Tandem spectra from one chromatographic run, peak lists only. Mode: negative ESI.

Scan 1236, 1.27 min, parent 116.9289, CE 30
strong (>30%): 116.9289
weak (<5%): 99.9261 73.0298

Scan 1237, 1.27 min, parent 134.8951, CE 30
strong (>30%): 134.8952
weak (<5%): 100.0449 55.0846 68.8893

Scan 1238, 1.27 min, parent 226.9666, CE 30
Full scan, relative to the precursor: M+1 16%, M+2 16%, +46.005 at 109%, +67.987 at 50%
strong (>30%): 158.9790 130.9839 65.7897 148.9003

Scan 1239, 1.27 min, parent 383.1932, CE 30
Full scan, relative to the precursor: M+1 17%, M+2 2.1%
strong (>30%): 383.1925 58.0318 101.0252
medium (5-30%): 126.1541 70.0780 76.9493

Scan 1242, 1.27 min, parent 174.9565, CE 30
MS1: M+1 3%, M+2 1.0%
strong (>30%): 146.9617
medium (5-30%): 44.9983 174.9565 130.0601 118.9668 87.8907

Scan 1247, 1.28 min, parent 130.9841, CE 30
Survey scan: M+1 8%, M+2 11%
strong (>30%): 102.9892 64.3483 86.8081

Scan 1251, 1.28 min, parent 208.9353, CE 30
strong (>30%): 198.8786 164.0179 59.9211 72.0851

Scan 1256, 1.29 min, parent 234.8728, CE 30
strong (>30%): 234.8728
weak (<5%): 229.9159 85.9772

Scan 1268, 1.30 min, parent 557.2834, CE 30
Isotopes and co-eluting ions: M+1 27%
strong (>30%): 557.2847 271.0744 507.3582

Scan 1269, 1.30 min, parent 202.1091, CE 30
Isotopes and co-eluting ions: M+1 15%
strong (>30%): 202.1082 163.1249 71.3363 48.7218 49.6158 67.7470 90.9262 51.6079

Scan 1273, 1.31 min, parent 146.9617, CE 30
strong (>30%): 67.5736 44.9985 66.8600 45.8442 46.9905 58.1523 60.6127 69.1874 41.2772 112.1892

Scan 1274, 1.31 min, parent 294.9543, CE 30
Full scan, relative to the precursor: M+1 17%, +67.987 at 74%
strong (>30%): 158.9790 53.3684 66.8527 77.4829 52.1386 74.4626 139.8846 62.1087

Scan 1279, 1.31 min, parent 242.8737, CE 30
strong (>30%): 242.8745 174.9571 102.0205 225.1512 50.9210

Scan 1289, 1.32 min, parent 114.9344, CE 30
strong (>30%): 114.9346
medium (5-30%): 102.9891 53.8953

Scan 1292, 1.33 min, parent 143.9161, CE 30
strong (>30%): 99.9262
medium (5-30%): 143.9162 41.3156 44.7561 45.1548 94.7324

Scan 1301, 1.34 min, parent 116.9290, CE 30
strong (>30%): 116.9290
weak (<5%): 99.9261 73.0298

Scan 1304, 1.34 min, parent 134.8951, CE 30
strong (>30%): 134.8952
medium (5-30%): 100.8621

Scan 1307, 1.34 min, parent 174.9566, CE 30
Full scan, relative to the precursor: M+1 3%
strong (>30%): 146.9616
medium (5-30%): 44.9984 118.9669 112.0491 130.0600 174.9569 156.9449 86.0331
weak (<5%): 149.0160

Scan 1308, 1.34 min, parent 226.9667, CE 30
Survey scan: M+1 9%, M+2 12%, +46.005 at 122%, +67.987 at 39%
strong (>30%): 158.9793 130.9838

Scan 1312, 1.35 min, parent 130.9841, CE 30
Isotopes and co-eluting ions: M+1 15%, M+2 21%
strong (>30%): 102.9895 108.3865 89.8503 100.5143 51.5070

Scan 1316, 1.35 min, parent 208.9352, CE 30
strong (>30%): 91.0559 180.9667 121.0303 159.9900 59.0266

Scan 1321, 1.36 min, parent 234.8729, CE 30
strong (>30%): 234.8730
weak (<5%): 216.8613 156.8960 157.8967

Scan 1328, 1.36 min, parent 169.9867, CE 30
strong (>30%): 169.9865 125.0253
medium (5-30%): 79.9577

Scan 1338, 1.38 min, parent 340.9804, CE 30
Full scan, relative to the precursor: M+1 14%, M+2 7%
strong (>30%): 340.9796
medium (5-30%): 261.0246 197.6171 69.4728 237.6849

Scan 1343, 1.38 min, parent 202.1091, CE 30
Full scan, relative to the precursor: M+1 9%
strong (>30%): 202.1094 132.9939 61.5720 69.8848 49.8080

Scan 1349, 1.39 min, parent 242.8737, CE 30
strong (>30%): 242.8740
medium (5-30%): 154.1193 63.0181

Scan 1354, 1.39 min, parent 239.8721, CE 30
strong (>30%): 239.8721
medium (5-30%): 74.0878 222.8615 163.0959 96.9260

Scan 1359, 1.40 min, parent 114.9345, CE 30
strong (>30%): 114.9346
medium (5-30%): 102.9893 45.8919 72.8389
weak (<5%): 55.8332 80.6851

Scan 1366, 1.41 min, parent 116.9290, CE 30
strong (>30%): 116.9290
weak (<5%): 99.9261 73.0298

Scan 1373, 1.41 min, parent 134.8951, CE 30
strong (>30%): 134.8951
weak (<5%): 101.9966

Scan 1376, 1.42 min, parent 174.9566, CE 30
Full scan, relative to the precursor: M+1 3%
strong (>30%): 146.9617
medium (5-30%): 44.9984 118.9668 130.0597 174.9565
weak (<5%): 112.0490 130.0237 156.9452 155.9478 85.0300 111.0457 129.0563 59.0141 86.0699

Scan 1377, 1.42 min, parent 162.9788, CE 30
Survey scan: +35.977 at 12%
strong (>30%): 162.9787 79.9577
medium (5-30%): 148.9854 50.0578

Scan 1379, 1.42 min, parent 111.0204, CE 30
strong (>30%): 111.0202
medium (5-30%): 41.9988 45.9617 80.8900

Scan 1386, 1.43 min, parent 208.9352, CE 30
strong (>30%): 91.0554 180.9669 132.4268 63.0138 70.7372 108.2962

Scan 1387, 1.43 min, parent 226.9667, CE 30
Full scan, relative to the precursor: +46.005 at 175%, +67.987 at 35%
strong (>30%): 158.9786 124.5868 116.3121 87.4359 67.1895 224.0377 68.9414

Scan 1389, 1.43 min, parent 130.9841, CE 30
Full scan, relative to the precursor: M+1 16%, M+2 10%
strong (>30%): 102.9893 43.6521 99.9023

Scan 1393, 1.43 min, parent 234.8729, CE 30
strong (>30%): 234.8729
medium (5-30%): 120.5210 173.1064 98.7698

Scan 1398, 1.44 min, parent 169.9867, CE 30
strong (>30%): 169.9873 125.0251 93.9689

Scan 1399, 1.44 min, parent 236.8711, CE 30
strong (>30%): 236.8713
medium (5-30%): 52.1678 117.3051 57.7747

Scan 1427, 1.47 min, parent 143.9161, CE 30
strong (>30%): 99.9262
medium (5-30%): 143.9161 60.4352 47.7997 99.1768 79.8793

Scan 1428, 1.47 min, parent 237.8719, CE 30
strong (>30%): 237.8722
medium (5-30%): 149.0006 176.1303 127.9691

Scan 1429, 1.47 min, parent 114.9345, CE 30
strong (>30%): 114.9344
medium (5-30%): 71.0761 51.2666 103.1232 64.2888 50.7473

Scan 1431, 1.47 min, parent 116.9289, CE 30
strong (>30%): 116.9290
weak (<5%): 99.9262 73.0298

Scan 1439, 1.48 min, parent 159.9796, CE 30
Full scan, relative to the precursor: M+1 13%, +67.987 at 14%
strong (>30%): 130.9840 114.9892
medium (5-30%): 102.9894 44.9984 131.9856 86.9943 115.9912 149.0238 58.9434

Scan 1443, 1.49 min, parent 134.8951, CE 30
strong (>30%): 134.8953
medium (5-30%): 134.0480 135.0315

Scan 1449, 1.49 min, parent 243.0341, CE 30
strong (>30%): 79.9575 174.1855 133.4792 166.6014 53.2992 82.1566 53.8419 92.8362

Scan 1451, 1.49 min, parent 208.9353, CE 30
strong (>30%): 180.9670 69.9100 139.2502 50.3637

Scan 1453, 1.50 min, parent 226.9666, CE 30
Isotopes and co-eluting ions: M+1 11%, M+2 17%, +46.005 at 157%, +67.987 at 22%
strong (>30%): 158.9789 63.8809 138.3858 130.9843 86.3044

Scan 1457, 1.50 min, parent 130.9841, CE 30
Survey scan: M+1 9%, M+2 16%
strong (>30%): 102.9885 44.7261 96.4077 53.7352 48.5755

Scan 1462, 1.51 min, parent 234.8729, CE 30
strong (>30%): 234.8732
medium (5-30%): 51.0935 75.5438 54.4289 73.9706

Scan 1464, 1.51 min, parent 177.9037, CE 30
strong (>30%): 177.9038 71.1033 67.9707 43.9635

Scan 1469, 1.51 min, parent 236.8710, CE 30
strong (>30%): 236.8711
medium (5-30%): 218.8619 120.1273 132.0148

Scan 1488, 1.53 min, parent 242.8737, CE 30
strong (>30%): 242.8731
medium (5-30%): 231.9162 94.8855

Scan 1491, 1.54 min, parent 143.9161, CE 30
strong (>30%): 99.9262
medium (5-30%): 143.9162
weak (<5%): 100.9266 71.0139 46.9797

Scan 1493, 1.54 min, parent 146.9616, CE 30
strong (>30%): 118.9668 138.5361 105.2597 60.8397 96.2652 42.1445 83.4450

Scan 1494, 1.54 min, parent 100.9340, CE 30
strong (>30%): 73.0298 100.9340 59.0141 57.0349
medium (5-30%): 52.0680

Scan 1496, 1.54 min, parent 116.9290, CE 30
strong (>30%): 116.9290
weak (<5%): 99.9261 73.0298

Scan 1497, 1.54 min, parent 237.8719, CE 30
strong (>30%): 237.8726
medium (5-30%): 160.7883 77.7015 87.7615 112.8067 115.1049 105.2427

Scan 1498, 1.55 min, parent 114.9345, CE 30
strong (>30%): 114.9344
medium (5-30%): 102.9894 79.3573
weak (<5%): 47.7526

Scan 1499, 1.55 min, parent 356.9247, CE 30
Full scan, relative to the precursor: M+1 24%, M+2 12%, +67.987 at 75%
strong (>30%): 118.9528 331.5232 104.7282 174.9573 347.7700 50.5432 88.7830

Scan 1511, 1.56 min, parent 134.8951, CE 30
strong (>30%): 134.8952
medium (5-30%): 134.0477 135.0316
weak (<5%): 135.0459

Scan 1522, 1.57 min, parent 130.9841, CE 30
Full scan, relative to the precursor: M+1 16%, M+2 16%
strong (>30%): 102.9893 104.1673 54.7125
medium (5-30%): 70.6822 79.5690

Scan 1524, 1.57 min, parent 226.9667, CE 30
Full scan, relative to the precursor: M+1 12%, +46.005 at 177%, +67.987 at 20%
strong (>30%): 158.9805 111.2746 75.9937 87.8298 138.5589 69.0409 95.5636 106.5497 70.1246 77.8524

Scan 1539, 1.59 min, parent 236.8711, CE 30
strong (>30%): 236.8718
medium (5-30%): 64.7255 131.7888 83.6098 101.9752

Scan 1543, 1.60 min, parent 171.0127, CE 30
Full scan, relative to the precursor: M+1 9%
strong (>30%): 171.0128
medium (5-30%): 131.5258 65.3243 61.1572 137.4178 41.1535 60.9438

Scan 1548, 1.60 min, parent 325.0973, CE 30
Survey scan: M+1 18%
strong (>30%): 90.9867 178.9665 153.9876 143.1767 169.9345 224.1467

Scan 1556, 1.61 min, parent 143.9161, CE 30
strong (>30%): 99.9262
medium (5-30%): 143.9163
weak (<5%): 100.9263 102.0568 71.0142 69.9124

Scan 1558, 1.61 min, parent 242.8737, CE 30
strong (>30%): 242.8741
medium (5-30%): 59.5039 84.0163 66.7494

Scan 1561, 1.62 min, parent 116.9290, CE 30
strong (>30%): 116.9290
weak (<5%): 99.9261 73.0299

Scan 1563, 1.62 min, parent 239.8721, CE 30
strong (>30%): 239.8723
medium (5-30%): 226.0211 236.2939 59.8879

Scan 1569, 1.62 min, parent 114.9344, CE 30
strong (>30%): 114.9346
medium (5-30%): 102.9897 53.9907

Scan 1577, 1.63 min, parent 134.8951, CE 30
strong (>30%): 134.8951
medium (5-30%): 70.9892 85.8856
weak (<5%): 105.0942 91.0699

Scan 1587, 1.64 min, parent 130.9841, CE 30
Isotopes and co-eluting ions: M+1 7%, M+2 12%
strong (>30%): 102.9890 99.0432 95.9345 49.0685

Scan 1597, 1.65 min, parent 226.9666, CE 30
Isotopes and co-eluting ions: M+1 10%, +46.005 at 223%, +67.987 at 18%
strong (>30%): 183.1404 200.0560 104.9325 61.0124 116.8437 68.8948

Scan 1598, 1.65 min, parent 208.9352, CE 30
strong (>30%): 132.7207 79.5583 88.7579 76.0393 107.8659 119.4163 55.0621

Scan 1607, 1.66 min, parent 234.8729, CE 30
strong (>30%): 234.8729
medium (5-30%): 159.6050 149.0619 117.9310

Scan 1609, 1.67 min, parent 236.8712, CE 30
strong (>30%): 236.8724
medium (5-30%): 111.1084 191.2050 228.9595 197.8886 67.0391

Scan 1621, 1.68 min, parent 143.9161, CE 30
strong (>30%): 99.9262 143.9162
weak (<5%): 100.9263 100.9340 71.0143 115.1343

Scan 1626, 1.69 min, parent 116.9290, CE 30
strong (>30%): 116.9290
weak (<5%): 99.9261 73.0299

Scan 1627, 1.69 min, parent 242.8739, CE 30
strong (>30%): 242.8721
medium (5-30%): 174.9561 144.5041 127.8745

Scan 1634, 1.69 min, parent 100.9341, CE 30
strong (>30%): 73.0298 100.9343 59.0141
medium (5-30%): 57.0349 94.0475

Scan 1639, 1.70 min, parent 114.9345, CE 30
strong (>30%): 114.9346
medium (5-30%): 102.9890 44.9985 54.9289

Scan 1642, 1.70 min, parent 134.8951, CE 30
strong (>30%): 134.8953
medium (5-30%): 41.7769 132.7114 75.5055 60.5990 58.9493

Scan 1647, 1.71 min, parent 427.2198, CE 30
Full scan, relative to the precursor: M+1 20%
strong (>30%): 427.2178
medium (5-30%): 101.0247 165.0883 53.9362 172.9942 241.1593

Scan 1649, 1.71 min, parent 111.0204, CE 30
strong (>30%): 111.0205 41.9987
medium (5-30%): 62.0095 105.8572

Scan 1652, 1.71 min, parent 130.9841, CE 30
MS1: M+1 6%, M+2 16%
strong (>30%): 102.9895 126.8829
medium (5-30%): 73.0349

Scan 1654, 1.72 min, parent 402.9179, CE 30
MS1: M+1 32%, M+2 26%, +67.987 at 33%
strong (>30%): 174.9568 160.6298 84.2503 241.5600

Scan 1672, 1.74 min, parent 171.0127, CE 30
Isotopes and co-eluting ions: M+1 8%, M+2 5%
strong (>30%): 171.0127
weak (<5%): 71.0562 87.1067 97.0857 115.8400 82.0678 95.1243 67.0812 74.9179 129.1475 51.9626 52.9824 111.1200 100.0461

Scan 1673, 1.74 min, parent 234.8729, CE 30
strong (>30%): 234.8719
medium (5-30%): 216.8622 115.6221 62.7105 152.0469 151.6527

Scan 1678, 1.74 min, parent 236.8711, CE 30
strong (>30%): 236.8706
medium (5-30%): 71.8321 172.1175 84.3542 56.6515

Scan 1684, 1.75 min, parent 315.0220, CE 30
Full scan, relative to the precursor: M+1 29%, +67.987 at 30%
strong (>30%): 197.8245 83.7726 214.9509 236.0127

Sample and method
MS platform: Thermo Orbitrap Exploris 120
Group: thermophile
Material: sterilized milk culture
Method: negative ion mode
Strain: isolate FR1
Treatment: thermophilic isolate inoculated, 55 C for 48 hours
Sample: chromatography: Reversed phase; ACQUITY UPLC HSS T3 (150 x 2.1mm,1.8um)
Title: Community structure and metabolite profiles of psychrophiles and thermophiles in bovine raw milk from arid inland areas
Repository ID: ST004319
